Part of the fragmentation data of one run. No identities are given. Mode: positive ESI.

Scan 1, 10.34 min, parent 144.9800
62.929 20 | 103.955 12 | 120.965 5 | 121.966 100 | 144.982 5

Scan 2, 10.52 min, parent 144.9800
62.929 21 | 103.956 13 | 121.966 100 | 144.982 5

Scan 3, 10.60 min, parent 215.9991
87.977 100 | 182.045 44

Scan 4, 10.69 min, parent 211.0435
71.921 6 | 119.957 44 | 151.047 7 | 152.006 100

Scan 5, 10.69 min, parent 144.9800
62.929 18 | 103.955 11 | 120.965 4 | 121.966 100 | 144.982 4

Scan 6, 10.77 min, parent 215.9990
87.977 100 | 141.025 20 | 162.093 16 | 173.990 29

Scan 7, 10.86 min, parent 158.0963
69.984 3 | 90.976 31 | 102.091 5 | 158.096 100

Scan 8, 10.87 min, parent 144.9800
62.929 18 | 103.955 11 | 121.966 100 | 144.982 5

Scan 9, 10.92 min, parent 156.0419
115.964 45 | 156.042 100

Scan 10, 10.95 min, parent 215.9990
87.977 100 | 173.083 14 | 173.989 60

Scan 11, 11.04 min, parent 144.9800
62.929 20 | 103.955 17 | 121.966 100 | 144.982 7

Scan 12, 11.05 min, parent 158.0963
90.977 41 | 102.091 5 | 139.106 3 | 158.096 100

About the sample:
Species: Rattus norvegicus
MS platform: Q Exactive
Preparation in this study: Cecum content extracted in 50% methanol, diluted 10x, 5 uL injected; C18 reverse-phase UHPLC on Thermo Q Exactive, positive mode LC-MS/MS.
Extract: 50% MeOH
Material: cecum
Setting: site NY
Method: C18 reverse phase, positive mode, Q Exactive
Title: CMI - SEED - Cecum Metabolomics
Keywords: rat, cecum, SEED, CMI
